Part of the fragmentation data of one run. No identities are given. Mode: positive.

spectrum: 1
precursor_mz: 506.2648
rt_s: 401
masses: [506.2667,504.2839,420.3820,90.9816,266.8989,481.3482,401.4249,502.0550,158.9676,168.0087,166.0615,480.7851,216.0193,306.2464,450.4422,190.0351,434.6992,165.0524,371.1720,471.2750,164.0669,276.8720,463.2255,468.3027,402.1669,458.1972,329.2036,394.1407,439.1464]
heights: [100.0,60.4,3.8,3.3,2.9,2.8,2.7,2.6,2.5,2.5,2.4,2.4,2.3,2.3,2.3,2.3,2.3,2.2,2.2,2.1,2.1,2.1,2.1,2.1,2.0,2.0,2.0,2.0,1.6]

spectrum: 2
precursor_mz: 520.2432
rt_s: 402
masses: [520.2445]
heights: [100.0]

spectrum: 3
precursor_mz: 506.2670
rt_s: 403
masses: [504.2849,506.2667,249.0600,492.3048,174.9148,490.2578,390.6985,444.2330,468.3072,155.0422,287.1933,288.9263,321.8957,326.9037,504.5465,460.8552,121.9572,260.0306,502.2645,284.0952,209.0757,214.0780,488.2547,231.0810,442.8246,503.7063,504.3900,460.2572,496.3051,438.8712,485.8081,503.3876]
heights: [100.0,79.8,2.6,2.5,2.3,2.3,2.2,2.2,2.1,2.1,2.0,2.0,2.0,2.0,2.0,2.0,1.9,1.9,1.9,1.9,1.8,1.8,1.8,1.7,1.7,1.7,1.7,1.6,1.6,1.6,1.6,1.6]

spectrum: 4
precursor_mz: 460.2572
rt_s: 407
masses: [460.2583,425.2363,256.9137,426.2198,427.2233,422.3632,226.9064,406.9384,264.1289,280.1235,318.1178,347.1808,400.9859,316.0374,416.8347,434.2424,294.8256,323.9413,414.8662,420.3531,203.0327,204.0411,350.3030,434.9104,449.8168,458.3331,430.2286,285.0855,375.8470,423.2103,220.0454,415.7058,276.0312,415.1582,457.2560,458.2460]
heights: [100.0,3.2,2.6,2.5,2.0,1.8,1.8,1.7,1.7,1.7,1.6,1.6,1.5,1.5,1.5,1.5,1.5,1.5,1.5,1.5,1.4,1.4,1.4,1.4,1.4,1.4,1.3,1.3,1.3,1.3,1.3,1.3,1.2,1.2,1.2,1.1]

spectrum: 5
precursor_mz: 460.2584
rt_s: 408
masses: [460.2568,425.2286,426.2171,228.1099,398.8607,390.8866,136.0837,453.4072,348.9627,397.1525,415.1767,419.1699,432.8410,398.9752,140.9938,269.1923,331.2681,252.1851,424.2791,305.1042,415.1170,201.0524,347.1729,351.9174,427.2207]
heights: [100.0,4.9,3.7,3.6,3.4,3.0,3.0,3.0,2.9,2.9,2.8,2.7,2.7,2.6,2.5,2.5,2.5,2.5,2.5,2.4,2.4,2.3,2.3,2.3,1.9]

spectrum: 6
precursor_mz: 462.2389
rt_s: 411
masses: [462.2383,460.2565,419.1751,459.2460,147.0779,151.0779,152.0825,265.1020,274.1696,382.8896,388.3379,418.8329,416.1853,143.1432,264.9191,369.1503,220.0486,376.8960,140.0669,427.9821,318.8677,319.8814,392.8734,175.0545,244.9747,336.8786,379.1637,426.2609]
heights: [100.0,63.4,9.9,8.4,6.7,6.5,6.5,5.6,5.6,5.6,5.6,5.5,5.3,5.2,5.2,5.1,4.9,4.9,4.8,4.7,4.6,4.6,4.6,4.4,4.4,4.4,4.4,4.4]

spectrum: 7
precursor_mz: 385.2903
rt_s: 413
masses: [385.2921,314.8858,301.1826,305.1437,285.2640,223.1807,306.2120,336.8644,225.1146,271.8810,303.8898,270.9236,291.1809,270.3151,363.0234,364.1657,257.9647,275.0308,328.8936,383.4082,275.0737,356.8721,366.8636,271.3182,323.0578,341.8324,370.0997,383.2881]
heights: [100.0,9.4,8.9,8.9,8.0,7.9,7.7,7.4,7.2,7.2,7.2,6.9,6.9,6.7,6.7,6.7,6.5,6.5,6.5,6.4,6.2,6.2,6.2,6.0,5.9,5.9,5.9,5.3]

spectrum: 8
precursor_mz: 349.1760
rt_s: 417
masses: [349.1763,270.3151,235.1252,333.3029,97.1030,133.0822,252.9096,298.0629,255.0316,347.1901,269.7282,307.2881,246.9344,302.9008,234.0126,277.1067,315.2804]
heights: [100.0,7.3,4.9,4.7,4.5,4.3,3.9,3.9,3.6,3.5,3.4,3.4,3.3,3.2,3.0,3.0,3.0]

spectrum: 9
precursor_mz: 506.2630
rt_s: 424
masses: [506.2639,504.2843,322.1310,477.3168,446.8601,258.0538,392.2654,280.9001,111.0404,283.1965,337.2068,504.1927,273.1847,277.1830,462.8307,343.1317,293.1430,363.2347,453.4246,236.0449,333.1548,484.0061,171.0222,488.3156,438.8684]
heights: [100.0,11.0,2.9,2.7,2.7,2.6,2.6,2.6,2.5,2.4,2.4,2.3,2.3,2.2,2.2,2.2,2.1,2.1,2.1,2.0,2.0,2.0,2.0,1.9,1.6]

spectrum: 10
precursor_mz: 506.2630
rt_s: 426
masses: [506.2635,504.2964,301.1922,270.3171,187.1104,458.8402,281.2038,463.3020,288.9226,321.2886,390.8358,440.7909,470.2682,268.2562,348.2831,156.0299,299.1439,503.6745,504.4387,439.1794,442.8534,449.8420,455.1682,460.8450,226.9499,174.0287,466.8732,497.9643,353.9070,394.2961,438.8583,488.3428]
heights: [100.0,3.0,2.9,2.5,2.3,2.3,2.2,2.2,2.2,2.2,2.1,2.0,2.0,2.0,2.0,2.0,2.0,2.0,2.0,1.9,1.9,1.9,1.9,1.9,1.8,1.8,1.8,1.8,1.7,1.7,1.7,1.7]

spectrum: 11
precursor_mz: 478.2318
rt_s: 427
masses: [478.2322,181.0777,340.0565,428.8591,278.9023,438.1957,472.8400,363.2235,476.2026,226.9511,405.8551,236.1306,276.0676,372.8839,269.9966,298.9168,475.3221,135.0527,362.2228,369.0351,453.1409,272.9447,285.3275,313.7875,430.7861,476.3157,323.1107,427.3600,438.7208,309.1194,219.1046,302.9011,367.2670]
heights: [100.0,4.0,3.8,3.6,3.5,3.5,3.4,3.3,3.3,3.2,3.2,3.2,3.2,3.2,3.1,2.9,2.9,2.9,2.9,2.9,2.9,2.8,2.8,2.8,2.8,2.8,2.7,2.7,2.7,2.7,2.6,2.6,2.6]

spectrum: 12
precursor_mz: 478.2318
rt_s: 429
masses: [478.2318,476.3213,464.5492,390.3518,408.8394,374.9156,290.8981,428.1830,391.8751,369.0003,223.0997,280.2365,350.8841,364.9131,430.8807,296.9137,309.1190,435.2878,442.2335,336.2169,389.1572,307.1660,444.1858,476.4527,318.3092,371.8235,420.9773,247.9618,459.1299,476.2227,278.8555,301.1685,338.9780,288.9190,443.7834,432.1996]
heights: [100.0,8.2,5.8,5.6,5.5,4.9,4.8,4.8,4.6,4.5,4.4,4.4,4.4,4.4,4.4,4.3,4.3,4.3,4.2,4.1,4.1,4.0,4.0,4.0,3.9,3.9,3.9,3.8,3.8,3.7,3.6,3.6,3.6,3.5,3.5,3.4]

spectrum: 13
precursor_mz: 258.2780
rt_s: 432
masses: [258.2784,234.9366,207.1768,256.2573,219.0994,119.0840,133.1077,225.0397,96.0899,147.1117,225.0606,237.1137,129.0924,187.1679,144.0690,180.9842,188.0184,253.9462,166.1641,179.9628,216.0311,256.0693,110.1072,111.0784,232.9243,256.3085,158.9249,224.1955,107.0832,233.9218,107.9662,188.9777]
heights: [100.0,13.1,11.3,9.6,9.3,7.0,6.8,6.8,6.2,6.2,6.2,6.2,6.0,5.8,5.6,5.6,5.6,5.5,5.4,5.4,5.4,5.4,5.2,5.2,5.2,5.2,5.1,5.0,4.7,4.7,4.6,4.5]

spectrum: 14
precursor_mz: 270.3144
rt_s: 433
masses: [270.3152,268.1196,232.9212,157.0810,210.1448,230.0052,193.0960,202.8517,242.0643,249.1636,159.9704,224.9083,248.9375,165.2084,241.9962,268.3054,184.0063,158.9612]
heights: [100.0,7.5,5.4,5.3,5.2,4.9,4.8,4.8,4.5,4.3,4.2,4.2,4.2,4.1,4.1,4.1,3.9,3.3]

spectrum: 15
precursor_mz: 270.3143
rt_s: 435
masses: [270.3141,155.1065,192.0514,230.1318,127.1435,253.2423,263.9317,97.0992,268.2921,180.9480,258.0539,158.1454,242.9196,110.0590,267.0970,158.9549,143.8324,182.0110,125.0938]
heights: [100.0,8.6,7.9,7.9,7.6,7.2,6.5,6.3,6.2,5.9,5.8,5.6,5.6,5.5,5.3,5.2,5.1,5.1,4.9]

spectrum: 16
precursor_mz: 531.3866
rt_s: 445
masses: [531.3842,226.9484,359.8365,268.9609,417.8594,370.2328,353.0427,392.8808,400.2729,464.1337,301.1646,465.2277,485.9087,328.8857,280.9136,350.9142,398.9023,457.8646,484.8563,156.0723,245.0928,492.8876,518.2015,246.0909,488.0433,498.9821,529.4438,263.1175,342.2144,506.8153,529.3607]
heights: [100.0,20.1,10.7,9.6,8.7,8.3,8.2,8.0,8.0,7.8,7.6,7.5,7.5,7.3,7.1,7.1,7.1,7.1,7.1,6.9,6.9,6.9,6.9,6.8,6.8,6.6,6.6,6.2,6.2,6.2,5.5]

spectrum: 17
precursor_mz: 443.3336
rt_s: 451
masses: [443.3339,405.1296,158.9624,309.2103,441.2171,441.3720,289.1494,211.0168,303.1782,263.1303,333.0279,276.0609,380.0202,393.2398,326.1589,344.8409,441.3015]
heights: [100.0,8.5,8.0,7.8,7.8,7.8,7.5,7.2,7.2,7.0,7.0,6.8,6.2,6.0,5.8,5.8,4.0]

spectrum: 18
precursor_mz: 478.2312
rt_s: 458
masses: [478.2339,434.5246,370.8191,235.1316,433.2021,406.8422,276.9314,475.3231,476.2899,362.7079,365.3205,432.8542,366.8399,451.7608,130.0755,204.1406,279.2282,368.2480,226.9547,271.7196,358.2262,476.3364,257.1887]
heights: [100.0,7.5,7.0,5.8,5.8,5.7,5.4,5.4,5.4,5.3,5.3,5.3,5.1,5.1,4.9,4.9,4.9,4.9,4.8,4.8,4.8,4.3,4.1]

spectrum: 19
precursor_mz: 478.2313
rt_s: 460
masses: [478.2315,405.9240,214.0814,475.3692,311.1809,388.8050,263.0469,340.3692,476.1458,412.8586,212.1173,221.1632,341.1628,174.0317,409.1438,293.9075,475.3157,278.8995,441.1303,208.1330,476.2661,291.1400,424.1697,117.0748,344.8083,361.8712,383.0650,460.2235,298.9242,319.2198,429.2927,476.2189]
heights: [100.0,8.3,6.6,6.3,6.2,6.0,5.8,5.8,5.8,5.6,5.4,5.4,5.4,5.2,5.2,5.1,5.0,4.9,4.9,4.6,4.6,4.5,4.5,4.4,4.4,4.4,4.4,4.4,4.3,4.3,4.3,3.7]

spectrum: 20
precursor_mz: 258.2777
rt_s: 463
masses: [258.2785,149.1296,256.2574,215.0493,219.0990,207.1810,184.0874,178.9870,107.9666,190.1670,226.9548,236.9470,151.1048,240.2656,215.2099,232.9259,121.1082,188.9886,230.9814,109.1049,161.1331]
heights: [100.0,7.8,7.2,5.9,5.6,5.5,5.4,5.3,5.1,5.0,4.7,4.6,4.4,4.3,4.2,4.2,4.1,4.1,4.1,4.0,4.0]

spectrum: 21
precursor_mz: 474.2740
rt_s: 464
masses: [474.2742,164.0773,360.8858,107.9666,440.2171,292.9019,472.2266,460.8729,371.8707,472.4991,472.1833,436.8644,449.1848,207.1379,251.1093,341.1850,430.8283,444.1622,226.9459,394.8764,425.1050,297.2675,333.1993,406.8831,418.8740,456.3633]
heights: [100.0,14.8,12.1,11.7,10.2,9.9,9.7,9.3,9.1,9.1,8.8,8.6,8.6,8.4,8.2,8.2,8.2,8.2,7.9,7.9,7.9,7.7,7.7,7.7,7.7,7.7]

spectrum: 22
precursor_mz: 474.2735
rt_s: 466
masses: [474.2746,438.7667,360.8869,226.9514,417.9083,325.9037,232.9271,381.2823,158.9699,320.9391,350.1205,370.8228,268.9576,395.2712,142.9553,404.9294,471.3567,472.2386,417.8183,336.9366,447.1782,269.9606,277.1799,401.8354,466.8476,314.8708,323.2002,472.3295,278.2114,366.2569,440.2177,442.2088]
heights: [100.0,5.7,5.4,5.3,5.3,5.1,4.9,4.8,4.7,4.6,4.3,4.2,4.1,4.1,3.9,3.9,3.9,3.9,3.7,3.6,3.5,3.4,3.4,3.4,3.4,3.2,3.2,3.2,3.1,3.1,2.8,2.6]

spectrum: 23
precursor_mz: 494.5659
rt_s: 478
masses: [494.5619,288.9214,398.3228,242.2895,369.1257,268.2913,476.8286,158.9694,238.0514,404.8160,451.8355,201.0690,453.3513,274.2080,289.9207,372.8712,381.3122,460.3921,149.9759,492.2764,430.8426,455.9996,457.3266,468.1673,226.9439,297.1360,300.9150,425.8336,270.3065,424.8976,471.1910,491.3627,339.1422,356.9078,468.8005]
heights: [100.0,12.6,4.1,4.0,4.0,3.9,3.9,3.9,3.9,3.8,3.7,3.6,3.6,3.5,3.5,3.5,3.5,3.5,3.4,3.4,3.3,3.3,3.2,3.2,3.1,3.1,3.1,3.1,3.0,3.0,3.0,3.0,2.9,2.9,2.4]

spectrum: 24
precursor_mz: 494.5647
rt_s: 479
masses: [494.5651,226.9532,288.9214,465.7305,320.8930,431.1707,479.2370,140.0692,216.9212,417.8394,400.8632,492.5544,481.4224,276.9084,424.8008,428.2249,384.8509,460.8040,474.2740,492.2090,399.8631,409.8347,473.2993,223.9094,356.9091,368.9092,492.3887,424.8929]
heights: [100.0,11.2,8.7,7.4,7.0,5.8,5.8,5.7,5.6,5.6,5.3,5.3,5.1,5.0,5.0,5.0,4.9,4.9,4.9,4.7,4.6,4.6,4.5,4.4,4.4,4.4,4.4,3.9]

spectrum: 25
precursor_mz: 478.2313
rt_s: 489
masses: [478.2331,475.3320,457.9720,456.3974,172.0132,194.9451,445.3040,224.9056,134.0717,273.1426,301.0651,372.8847,459.1185,205.0891,298.9071,430.8490,321.0254,283.1738,422.8510,282.0395,348.8487,350.9113,256.2615]
heights: [100.0,21.8,10.9,10.7,9.4,9.2,9.2,8.8,8.6,8.6,8.6,8.4,8.4,7.8,7.8,7.8,7.6,7.4,7.4,6.8,6.8,6.8,5.8]

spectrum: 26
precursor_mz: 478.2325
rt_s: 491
masses: [478.2308,312.8539,437.0757,443.5157,252.8719,476.3131,159.9577,314.8603,474.7897,475.3096,115.9618,218.0365,272.9250,363.8611,419.3092,454.0269,406.8622,441.0377,196.0829]
heights: [100.0,8.4,7.4,7.3,7.1,6.8,6.6,6.6,6.4,6.4,6.1,6.1,6.1,6.1,6.1,6.1,5.9,5.9,5.8]

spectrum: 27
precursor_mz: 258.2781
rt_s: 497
masses: [258.2791,256.2624,165.1703,149.0713,121.0995,228.0626,219.0982,229.0345,123.1163,135.0483,121.9684,105.0662,180.9817,138.0860,232.9371,256.2969,189.1654,163.1404,182.9147]
heights: [100.0,16.1,9.1,8.4,7.3,7.1,6.8,6.5,6.3,6.3,5.7,5.5,5.5,5.4,5.4,5.4,5.3,5.1,5.1]

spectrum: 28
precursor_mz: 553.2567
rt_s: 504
masses: [553.2538,453.0181,506.7929,469.8110,141.0862,288.9147,460.3637,550.5706,473.7753,452.2389,149.0175,278.8624,495.8127,513.0131,347.0733,483.3849,303.1436,518.3057,456.2221,511.2925,505.1946,551.3791,443.8678,254.2917,303.7955,419.1913,550.6302,418.8711]
heights: [100.0,7.1,6.2,6.1,5.8,5.8,5.8,5.8,5.7,5.6,5.4,5.4,5.4,5.3,5.2,5.2,5.1,5.1,4.8,4.8,4.7,4.7,4.5,4.4,4.4,4.4,4.4,4.3]

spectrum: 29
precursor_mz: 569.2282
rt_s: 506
masses: [569.2288,430.9144,226.9504,362.9215,242.9192,522.8323,178.9943,229.0698,528.4953,495.5637,567.6054,542.2927,542.8676,301.1365,420.2177,484.8204,107.9621,239.8362,523.8340,305.9217,328.2032,406.9377,403.7360,567.4679,520.5820,356.0026,438.1491,553.6796,294.9358,230.9216,567.1193,567.4185]
heights: [100.0,14.3,8.2,5.3,4.9,4.7,4.5,4.5,4.4,4.4,4.3,4.2,4.2,4.1,4.1,4.1,4.0,3.9,3.9,3.7,3.7,3.7,3.5,3.5,3.3,3.2,3.2,3.2,3.1,2.8,2.6,2.6]

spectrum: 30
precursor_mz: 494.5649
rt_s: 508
masses: [494.5642,226.9519,288.9241,362.9244,356.9319,451.5118,123.1184,158.9601,289.9253,223.1329,357.9140,419.2486,313.2805,177.1066,370.6739,289.0753,476.9829,221.9364,378.8655,386.8881,242.2782,268.8503,440.8878,441.4103,460.2832,491.2941,220.9339,467.8816]
heights: [100.0,9.0,8.9,4.6,4.1,3.5,3.4,3.2,2.7,2.6,2.5,2.5,2.5,2.4,2.4,2.3,2.3,2.3,2.3,2.2,2.1,2.1,2.1,2.0,2.0,2.0,2.0,1.9]

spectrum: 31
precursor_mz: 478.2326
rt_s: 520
masses: [478.2305,324.8883,428.5220,339.1842,170.0168,403.8135,472.0709,476.2159,417.3315,349.0234,475.7972,445.2745,298.9002,341.1996,363.1749]
heights: [100.0,12.4,12.0,9.2,9.0,8.8,8.8,8.8,8.2,8.0,7.8,7.6,7.2,7.2,7.2]

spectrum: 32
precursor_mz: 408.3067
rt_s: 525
masses: [250.1767,221.1744,266.1712,206.1519,251.1806,406.2953,236.1601,362.3035,222.1789,248.1594,220.1661,192.1349,136.0700,165.1216,253.1630,241.2689,237.1663,382.9123,138.0519,151.0898,150.0856,195.1197,207.1531,249.2042,262.2077,406.2160,269.0065,356.2247,180.0981,252.1710,362.1961,371.1524,162.8478,164.1025,221.2693,267.1749]
heights: [100.0,45.8,32.4,20.6,18.1,16.2,15.0,11.9,11.4,11.2,11.1,10.2,9.1,8.0,7.7,7.3,7.1,6.9,6.3,6.3,6.0,6.0,6.0,5.9,5.9,5.9,5.8,5.8,5.6,5.5,5.5,5.5,5.3,5.3,5.3,5.3]

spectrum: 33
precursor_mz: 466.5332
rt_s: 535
masses: [466.5329,400.8735,281.0698,383.1804,245.0891,225.9954,264.9506,403.8078,242.2939,232.0253,270.3133,442.1575,335.8553,382.7714,135.0547,134.8420,400.8120,216.9088,462.2863,464.5700,312.2128,355.2742,401.1445,128.9491,464.2250]
heights: [100.0,2.8,2.7,2.5,2.3,2.3,2.2,2.1,1.9,1.9,1.9,1.9,1.8,1.8,1.8,1.8,1.8,1.6,1.6,1.6,1.6,1.5,1.5,1.4,1.2]

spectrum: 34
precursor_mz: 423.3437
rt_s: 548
masses: [423.3435,288.9238,284.9348,385.3590,308.8960,224.1331,313.2105,223.1657,226.9638,343.2652,346.6550,90.9778,217.1179,218.9370,397.8522,341.1959,186.9257,244.8876,342.9887,323.0683,312.8685,195.0978,342.8707,421.3460,223.2757,220.9355,290.9328,270.2682,331.2165]
heights: [100.0,10.9,3.6,3.4,3.3,3.2,3.2,3.1,3.1,3.1,3.0,2.9,2.9,2.9,2.9,2.8,2.7,2.7,2.7,2.6,2.5,2.4,2.4,2.4,2.4,2.3,2.3,2.2,2.1]

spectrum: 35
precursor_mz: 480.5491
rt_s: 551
masses: [480.5540,478.2310,439.1321,430.7866,288.9220,117.0575,441.1292,202.0390,298.9171,351.1570,355.0204,371.1645,439.0132,465.4972,355.1892,316.2289,370.8922,253.2647,344.8709,285.9333,335.1528,383.3064,416.6646,434.8943,439.3260,293.1674,354.3045,140.9540,235.1288,443.2730,272.9417,442.1323,440.1385,226.9505]
heights: [100.0,58.8,35.5,11.8,11.6,9.4,9.2,8.2,8.2,8.0,8.0,7.7,7.7,7.7,7.5,7.3,7.2,6.8,6.8,6.7,6.7,6.7,6.7,6.7,6.5,6.3,6.3,6.2,6.2,6.2,6.0,5.8,5.6,5.1]

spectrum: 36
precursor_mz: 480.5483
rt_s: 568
masses: [480.5461,478.2334,280.3030,439.1306,243.2947,417.3504,178.9039,229.2687,165.0469,242.2775,256.2948,445.2855,296.0225,368.8163,220.9317,440.1387,398.8996]
heights: [100.0,14.6,11.8,10.4,8.0,8.0,7.5,7.5,7.3,7.1,7.1,7.0,6.6,6.6,6.3,6.3,6.1]

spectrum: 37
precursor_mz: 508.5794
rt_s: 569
masses: [508.5783,226.9501,284.2998,422.2080,489.8083,240.2314,257.2554,284.3343,415.7710,362.9203,471.7113,156.9812,223.0911,270.3174,198.9557,282.3099,506.5762,352.0829]
heights: [100.0,10.4,9.9,7.8,7.8,7.7,7.7,7.7,7.7,7.1,7.0,6.8,6.6,6.6,6.3,6.3,5.9,5.7]

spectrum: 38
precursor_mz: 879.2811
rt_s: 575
masses: [471.1052,473.1025,472.1057,474.1010,471.1656,172.1182,475.0991,361.1820,640.8223,128.1428,378.9155,744.8897,252.8846,174.1129,286.0364,399.2345,671.3579,826.8141,287.0415,116.0583,326.8820,722.7522,304.2676,463.9967,540.7933,495.5870,321.2068,735.2573,117.0575,522.5917,528.8672,739.2564,470.4543,536.8708,472.1827,609.6943]
heights: [100.0,68.1,29.7,18.3,7.5,7.2,7.2,4.8,4.7,4.6,4.6,4.4,4.3,4.1,4.1,4.1,4.1,4.1,4.0,3.8,3.8,3.8,3.7,3.7,3.7,3.6,3.5,3.5,3.4,3.4,3.4,3.4,3.3,3.3,3.1,3.1]

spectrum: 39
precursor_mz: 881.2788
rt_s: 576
masses: [473.1022,471.1039,474.1033,472.1031,172.1121,226.9524,288.0318,475.0998,220.9410,522.6047,116.0527,834.7250,450.3407,556.3865,781.9135,782.5146,541.8167,431.1789,330.3095,375.0472,471.7762,476.9782,748.8005,326.9000,878.4810,286.0240,454.1501,469.7263,789.6910,173.1216,467.5695,466.5252,741.7650]
heights: [100.0,92.1,30.7,28.4,26.3,18.6,11.4,11.2,8.3,7.3,7.1,6.8,6.4,6.3,6.3,6.3,6.1,6.0,5.8,5.7,5.7,5.7,5.5,5.4,5.4,5.2,5.1,5.1,5.1,4.9,4.7,4.5,4.1]

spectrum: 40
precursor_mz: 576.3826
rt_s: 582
masses: [576.3828,226.9509,442.8694,573.4028,565.3876,574.3976,573.8932,386.3827,311.2506,402.3741,510.3342,278.2047,445.8617,529.8193,574.6174,529.3705,486.6898,439.1336,439.2587,249.1414,306.8942,149.0685,280.9102,337.0974,573.4729,450.8262,515.9023,536.7689,249.1760,573.5491,216.8155,288.9084,574.3168,444.8688,396.2333,495.5645]
heights: [100.0,19.5,16.0,15.8,13.4,12.3,12.0,10.7,9.7,9.7,9.4,9.2,9.2,9.2,8.6,8.5,8.3,8.1,8.1,7.9,7.9,7.7,7.5,7.5,7.5,7.4,7.4,7.4,7.2,7.2,7.0,7.0,6.8,6.6,6.4,6.4]

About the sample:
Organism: Cyanobacteria
Mass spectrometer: maXis
Preparation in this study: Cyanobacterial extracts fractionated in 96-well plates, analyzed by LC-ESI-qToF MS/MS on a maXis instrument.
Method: LC-ESI-qToF MS/MS, maXis
Dataset: Cyanobacteria
